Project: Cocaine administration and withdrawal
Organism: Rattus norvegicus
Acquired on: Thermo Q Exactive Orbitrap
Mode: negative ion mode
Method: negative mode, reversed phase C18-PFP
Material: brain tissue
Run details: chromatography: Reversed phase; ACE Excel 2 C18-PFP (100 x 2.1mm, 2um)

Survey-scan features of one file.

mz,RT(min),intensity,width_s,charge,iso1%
243.8,2.91,8.0e3,2,-,-
984.1,2.91,8.0e3,3,-,-
868.8,2.91,7.8e3,3,-,-
966.6,2.91,7.8e3,2,-,-
915.2,2.91,7.7e3,2,-,-
786.3,2.91,7.5e3,2,1,41
813.0,2.91,7.1e3,3,-,-
549.3,2.91,6.8e3,3,-,-
426.3,2.91,6.7e3,5,-,-
540.2,2.91,6.7e3,5,1,56
812.1,2.91,6.6e3,4,-,-
502.2,2.91,6.5e3,2,-,-
503.2,2.91,6.0e3,2,-,-
622.1,2.92,4.6e4,2,1,38
748.7,2.92,3.4e4,2,1,61
843.0,2.92,2.4e4,2,1,56
848.9,2.92,2.1e4,3,-,-
258.2,2.92,1.7e4,2,-,-
734.7,2.92,1.7e4,1,-,-
479.4,2.92,1.4e4,2,-,-
718.1,2.92,1.3e4,2,-,-
383.3,2.92,1.2e4,2,-,-
952.2,2.92,1.1e4,3,-,-
999.7,2.92,1.0e4,2,-,-
662.1,2.92,9.9e3,3,1,18
658.2,2.92,9.6e3,2,-,-
517.1,2.92,8.0e3,2,-,-
977.9,2.92,7.8e3,2,-,-
659.2,2.92,7.6e3,2,-,-
698.0,2.92,7.6e3,2,-,-
486.2,2.92,7.5e3,4,-,-
456.2,2.92,7.4e3,3,-,-
656.0,2.92,7.4e3,2,-,-
281.4,2.92,7.0e3,4,-,-
488.3,2.92,7.0e3,3,-,-
973.6,2.92,6.9e3,2,-,-
950.7,2.92,6.6e3,3,-,-
867.0,2.92,6.4e3,3,-,-
474.2,2.93,4.6e4,4,1,26
560.4,2.93,1.9e4,2,-,-
959.1,2.93,1.5e4,2,-,-
665.1,2.93,1.3e4,2,1,34
868.1,2.93,1.2e4,2,1,47
982.0,2.93,9.6e3,7,-,-
971.8,2.93,8.9e3,2,-,-
615.3,2.93,8.4e3,2,-,-
779.3,2.93,8.3e3,2,-,-
573.2,2.93,8.2e3,2,-,-
781.1,2.93,7.9e3,4,-,-
970.0,2.93,7.3e3,3,-,-
213.1,2.93,7.1e3,3,-,-
467.2,2.93,7.0e3,3,-,-
575.2,2.93,6.9e3,4,-,-
863.0,2.93,6.3e3,5,-,-
987.8,2.93,6.3e3,6,-,-
830.0,2.93,6.2e3,6,-,-
922.7,2.93,3.2e4,3,-,-
899.9,2.93,3.0e4,2,1,31
581.0,2.93,2.6e4,2,1,25
945.5,2.93,2.5e4,3,1,46
443.2,2.93,1.8e4,4,-,-
804.1,2.93,1.0e4,3,-,-
943.9,2.93,9.6e3,3,-,-
391.5,2.93,8.7e3,4,-,-
442.2,2.93,8.7e3,3,-,-
468.2,2.93,7.7e3,2,-,-
871.0,2.93,7.5e3,2,-,-
282.2,2.93,7.5e3,3,-,-
667.4,2.93,6.9e3,3,-,-
780.1,2.93,6.9e3,3,-,-
828.2,2.93,6.3e3,2,-,-
653.9,2.93,6.1e3,3,-,-
993.6,2.93,6.0e3,4,-,-
758.0,2.93,5.9e3,4,-,-
898.1,2.94,5.8e4,2,1,29
900.2,2.94,2.5e4,3,1,37
583.1,2.94,2.2e4,3,1,42
270.0,2.94,1.6e4,6,-,-
628.2,2.94,1.5e4,2,1,62
293.2,2.94,1.0e4,2,1,17
477.3,2.94,9.1e3,3,1,35
630.1,2.94,8.3e3,3,-,-
830.8,2.94,7.4e3,3,-,-
910.1,2.94,7.3e3,6,-,-
617.0,2.94,7.2e3,5,-,-
795.6,2.94,6.6e3,3,-,-
720.4,2.95,4.5e4,4,-,-
988.9,2.95,1.5e4,1,1,55
732.0,2.95,1.5e4,3,-,-
654.9,2.95,7.3e3,2,-,-
743.2,2.95,4.0e4,3,1,47
270.2,2.95,1.4e4,5,-,-
272.1,2.95,7.6e3,3,-,-
964.2,2.95,6.9e3,4,1,57
745.2,2.96,4.6e4,4,1,35
888.7,2.96,3.2e4,2,1,42
747.2,2.96,1.4e4,4,1,59
764.8,2.97,1.2e4,3,1,63
911.1,2.97,6.6e3,4,-,-
731.2,2.98,2.8e4,2,-,-
381.9,2.98,2.0e4,4,-,-
241.1,2.98,1.8e4,2,-,-
602.0,2.98,1.2e4,2,1,54
384.1,2.98,9.4e3,4,1,39
559.2,2.98,9.4e3,2,-,-
604.0,2.98,9.2e3,2,-,-
767.0,2.98,9.1e3,2,1,61
458.1,2.98,8.6e3,4,-,-
789.1,2.98,6.4e3,5,-,-
768.9,2.98,6.0e3,5,-,-
777.2,2.98,1.0e4,3,1,42
713.4,2.98,8.9e3,2,1,56
476.3,2.99,7.1e3,2,-,-
686.0,2.99,6.9e3,3,-,-
967.9,2.99,6.3e3,4,-,-
704.9,3.00,2.6e4,2,1,39
758.0,3.00,1.3e4,2,-,-
760.3,3.00,1.3e4,3,-,-
642.5,3.00,1.3e4,3,1,47
669.2,3.00,6.4e3,7,-,-
738.0,3.01,3.0e4,2,1,31
759.3,3.01,1.5e4,3,-,-
671.3,3.01,1.2e4,2,-,-
893.3,3.01,1.0e4,3,-,-
934.9,3.01,6.8e3,3,-,-
574.1,3.01,6.6e3,3,-,-
375.2,3.02,5.3e4,2,1,27
773.1,3.02,3.7e4,2,1,43
770.4,3.02,2.9e4,3,1,40
287.1,3.02,1.9e4,2,-,-
857.5,3.02,1.9e4,4,-,-
775.3,3.02,1.8e4,2,1,49
271.2,3.02,1.4e4,2,-,-
242.2,3.02,8.9e3,2,-,-
892.6,3.02,8.5e3,4,-,-
871.2,3.02,7.4e3,2,-,-
903.9,3.02,6.9e3,2,1,53
836.2,3.02,6.8e3,4,-,-
411.2,3.02,6.4e3,3,-,-
350.0,3.02,2.9e4,2,1,24
528.3,3.02,2.4e4,2,1,25
377.2,3.02,2.3e4,2,1,23
726.0,3.02,2.1e4,2,1,39
397.1,3.02,1.8e4,3,1,41
847.0,3.02,1.0e4,2,1,56
660.5,3.02,8.5e3,5,-,-
795.1,3.02,8.4e3,3,1,71
991.6,3.03,2.6e4,6,1,17
471.3,3.03,1.1e4,2,-,-
465.2,3.03,1.1e4,2,-,-
609.3,3.03,7.1e3,2,1,43
338.3,3.03,7.1e3,2,-,-
670.3,3.03,6.8e3,3,-,-
473.2,3.03,6.3e3,3,-,-
991.2,3.04,2.2e4,3,1,57
803.1,3.04,1.5e4,3,1,41
253.1,3.04,1.4e4,2,-,-
713.3,3.05,8.2e3,4,-,-
827.7,3.06,1.0e4,2,1,27
507.2,3.06,8.3e3,3,-,-
507.4,3.06,7.5e3,3,-,-
314.2,3.06,6.6e3,2,-,-
880.2,3.07,3.3e4,2,1,40
373.0,3.07,2.4e4,2,1,25
915.4,3.07,2.0e4,4,-,-
241.1,3.07,9.9e3,2,-,-
395.1,3.07,6.6e3,2,1,34
891.3,3.07,6.5e3,5,-,-
283.1,3.08,2.9e4,2,1,17
981.2,3.08,2.3e4,2,1,39
851.3,3.08,6.6e3,4,1,33
531.0,3.09,1.3e4,2,1,27
442.2,3.09,1.1e4,3,-,-
989.4,3.09,7.6e3,4,-,-
988.5,3.09,1.1e4,2,1,55
279.3,3.10,1.9e4,2,-,-
281.3,3.10,1.2e4,3,-,-
472.3,3.10,1.1e4,4,-,-
280.2,3.10,6.8e3,5,-,-
494.2,3.10,6.0e3,4,-,-
814.6,3.11,7.1e3,7,-,-
739.1,3.11,7.0e3,4,-,-
777.1,3.11,6.4e3,2,-,-
803.0,3.13,2.8e4,3,-,-
894.2,3.13,7.7e3,2,-,-
322.1,3.13,6.8e3,3,-,-
228.1,3.13,3.6e4,2,-,-
629.8,3.13,1.2e4,2,-,-
772.1,3.13,7.4e3,4,-,-
627.2,3.13,6.2e3,6,-,-
754.1,3.14,4.5e4,3,1,39
507.0,3.14,4.2e4,2,1,16
511.0,3.14,3.8e4,3,1,27
619.3,3.14,2.8e4,4,1,35
756.0,3.14,2.3e4,2,-,-
229.2,3.14,1.8e4,3,1,7
750.0,3.14,1.7e4,2,-,-
789.9,3.14,1.3e4,2,1,35
527.0,3.14,9.8e3,3,-,-
468.5,3.14,6.7e3,3,-,-
862.2,3.14,6.7e3,3,1,77
580.2,3.14,6.5e3,1,1,56
327.2,3.14,6.1e3,3,-,-
813.1,3.14,6.0e3,3,-,-
998.7,3.15,4.1e4,2,1,42
752.1,3.15,3.3e4,3,1,56
996.8,3.15,2.7e4,2,1,61
773.8,3.15,1.6e4,3,1,68
751.3,3.15,1.5e4,2,-,-
771.7,3.15,1.5e4,4,-,-
791.9,3.15,1.3e4,3,-,-
858.8,3.15,1.3e4,3,-,-
793.9,3.15,1.2e4,3,-,-
225.0,3.15,1.1e4,2,-,-
959.4,3.15,1.0e4,2,1,34
846.0,3.15,9.5e3,3,1,75
470.3,3.15,8.3e3,4,-,-
630.7,3.15,8.2e3,3,-,-
777.8,3.15,8.2e3,2,1,39
770.0,3.15,7.1e3,3,-,-
342.1,3.15,6.5e3,2,-,-
619.5,3.15,2.1e4,8,1,48
775.7,3.15,1.7e4,2,-,-
994.7,3.15,1.4e4,3,1,59
794.9,3.15,1.2e4,3,1,70
792.9,3.15,1.2e4,3,-,-
326.0,3.15,1.1e4,4,-,-
871.9,3.15,7.8e3,3,1,76
633.0,3.15,6.7e3,4,-,-
631.2,3.15,6.4e3,3,1,57
235.1,3.15,6.0e3,2,-,-
328.0,3.16,8.1e3,4,-,-
887.4,3.16,6.3e3,3,-,-
995.4,3.17,9.9e3,4,-,-
354.2,3.17,8.6e3,4,1,29
605.2,3.18,7.2e3,2,1,54
882.0,3.18,6.5e3,3,1,65
431.2,3.19,1.2e4,2,-,-
223.1,3.20,7.0e3,3,-,-
886.5,3.22,7.6e3,2,-,-
885.5,3.22,7.2e3,2,-,-
848.4,3.22,6.8e3,2,1,36
946.5,3.22,4.2e4,2,1,57
740.0,3.22,9.0e3,2,-,-
990.2,3.22,7.4e3,3,-,-
472.7,3.22,6.7e3,4,-,-
826.3,3.22,6.0e3,4,-,-
988.1,3.23,1.0e4,3,-,-
968.5,3.23,1.0e4,3,1,49
158.1,3.23,9.4e3,2,-,-
826.8,3.23,9.3e3,3,-,-
285.2,3.23,8.7e3,3,-,-
867.4,3.23,8.3e3,4,1,70
767.2,3.23,7.3e3,4,-,-
756.5,3.23,6.4e3,3,1,53
976.8,3.23,6.1e3,2,1,77
965.3,3.24,7.8e3,3,-,-
488.3,3.24,7.6e3,3,1,39
281.3,3.25,2.5e4,2,1,27
279.3,3.25,7.5e3,5,-,-
799.6,3.25,7.2e3,4,-,-
320.0,3.26,1.1e4,2,-,-
802.2,3.26,9.2e3,5,-,-
831.5,3.26,9.1e3,2,-,-
800.9,3.27,2.5e4,3,-,-
801.6,3.27,2.5e4,3,-,-
719.3,3.27,1.4e4,2,-,-
391.2,3.27,1.1e4,4,1,38
822.9,3.27,8.0e3,4,1,57
999.1,3.27,6.0e3,2,-,-
337.1,3.28,4.4e4,2,1,20
918.8,3.28,7.4e3,4,-,-
858.1,3.28,7.2e3,1,-,-
931.6,3.29,1.5e4,3,-,-
390.2,3.29,6.7e3,3,-,-
944.6,3.30,6.4e3,8,1,78
197.0,3.31,9.6e3,3,-,-
341.2,3.31,6.3e3,3,-,-
322.2,3.31,7.0e3,2,-,-
476.2,3.34,1.2e4,2,1,37
243.1,3.34,1.2e4,2,-,-
986.7,3.34,1.0e4,2,1,52
407.2,3.34,7.4e3,2,1,29
784.2,3.34,7.0e3,3,1,43
780.5,3.34,6.1e3,2,1,35
862.4,3.34,8.7e3,2,1,36
943.0,3.35,1.0e4,4,-,-
943.7,3.36,1.3e4,4,-,-
867.7,3.36,1.3e4,3,-,-
405.2,3.36,8.3e3,2,-,-
868.4,3.37,1.6e4,2,1,46
304.1,3.37,1.5e4,2,-,-
867.4,3.37,1.2e4,3,-,-
578.2,3.37,8.9e3,2,1,44
878.4,3.37,8.4e3,1,1,31
896.2,3.37,8.4e3,4,-,-
372.2,3.37,7.4e3,3,-,-
314.2,3.37,6.2e3,2,-,-
363.2,3.37,6.1e3,2,-,-
553.1,3.37,6.1e3,2,1,55
653.5,3.37,6.0e3,5,-,-
350.3,3.38,2.3e4,2,1,18
850.6,3.38,8.4e3,2,-,-
213.1,3.38,1.0e4,2,-,-
870.2,3.38,9.2e3,1,-,-
552.7,3.38,6.7e3,3,1,50
431.3,3.39,2.2e4,2,1,21
292.2,3.39,1.1e4,2,1,20
929.5,3.39,1.1e4,3,1,76
190.1,3.40,2.7e4,3,1,20
460.2,3.40,1.2e4,3,1,34
853.8,3.40,1.0e4,2,1,23
322.2,3.40,6.6e3,2,-,-
633.5,3.41,1.1e4,3,-,-
931.3,3.41,7.2e3,5,-,-
932.1,3.42,2.2e4,3,1,29
900.2,3.42,1.2e4,4,1,36
488.3,3.42,7.2e3,2,1,35
605.1,3.42,6.8e3,2,1,58
815.2,3.43,1.3e4,2,1,49
899.5,3.43,8.9e3,4,-,-
752.3,3.43,1.2e4,3,-,-
775.0,3.43,7.3e3,4,1,25
763.4,3.43,6.9e3,3,1,42
281.2,3.44,1.5e4,2,1,30
752.6,3.44,1.5e4,3,1,66
324.3,3.44,1.1e4,2,1,34
957.3,3.44,8.0e3,7,-,-
783.3,3.44,8.0e3,3,1,30
818.4,3.44,6.9e3,4,-,-
996.2,3.45,2.1e4,2,1,29
946.2,3.45,1.9e4,4,1,65
866.4,3.45,1.5e4,4,1,54
995.3,3.45,1.1e4,4,-,-
283.2,3.45,8.4e3,9,-,-
619.1,3.45,8.2e3,2,-,-
993.8,3.46,2.9e4,2,-,-
634.5,3.46,2.5e4,2,1,21
966.2,3.46,2.1e4,3,1,92
982.2,3.46,8.9e3,2,-,-
819.0,3.46,8.0e3,2,-,-
809.6,3.46,6.7e3,4,1,49
556.4,3.46,6.0e3,3,1,43
596.6,3.47,4.7e4,2,1,7
824.6,3.47,3.2e4,3,-,-
861.6,3.47,1.7e4,2,-,-
978.6,3.47,1.7e4,3,1,79
926.0,3.47,1.7e4,3,1,43
906.3,3.47,1.6e4,3,-,-
872.6,3.47,1.5e4,2,-,-
381.3,3.47,1.4e4,2,1,35
925.1,3.47,1.1e4,3,-,-
963.3,3.47,8.0e3,3,-,-
989.6,3.47,7.8e3,3,-,-
977.5,3.47,7.3e3,2,-,-
916.7,3.47,7.1e3,3,1,65
771.5,3.47,7.1e3,2,1,29
770.6,3.47,6.8e3,4,-,-
894.4,3.47,4.3e4,2,-,-
597.2,3.47,1.1e4,4,-,-
961.5,3.47,1.1e4,4,1,54
853.3,3.47,7.6e3,2,-,-
865.3,3.48,1.2e4,3,-,-
792.7,3.48,8.3e3,4,-,-
443.3,3.48,6.1e3,2,-,-
329.2,3.49,5.1e4,2,1,24
386.3,3.49,1.3e4,2,1,34
938.4,3.49,8.0e3,5,-,-
792.1,3.50,1.8e4,2,-,-
581.7,3.50,9.5e3,2,-,-
727.2,3.50,8.2e3,4,-,-
431.3,3.50,7.4e3,2,1,44
848.8,3.50,7.3e3,5,-,-
426.3,3.50,6.5e3,3,-,-
759.4,3.51,1.4e4,2,-,-
958.0,3.51,7.6e3,2,-,-
965.4,3.52,9.6e3,3,-,-
195.1,3.52,8.9e3,4,-,-
638.9,3.52,7.1e3,2,-,-
144.1,3.52,6.6e3,3,-,-
679.6,3.52,1.5e4,3,-,-
801.7,3.52,9.4e3,3,-,-
239.0,3.52,6.9e3,3,-,-
849.7,3.53,3.9e4,2,-,-
578.4,3.53,3.7e4,2,-,-
619.1,3.54,4.5e4,2,-,-
964.6,3.54,3.1e4,3,-,-
375.1,3.54,1.5e4,2,1,36
872.9,3.54,1.5e4,3,-,-
708.5,3.54,1.4e4,2,1,42
207.0,3.54,7.9e3,2,1,16
724.1,3.55,1.3e4,3,-,-
377.2,3.56,1.0e4,2,1,27
360.1,3.56,7.9e3,2,1,31
921.8,3.56,7.8e3,2,-,-
922.7,3.56,7.7e3,3,-,-
719.3,3.56,6.4e3,1,-,-
654.5,3.56,6.1e3,3,-,-
431.3,3.56,6.1e3,2,-,-
687.3,3.57,8.9e3,3,1,29
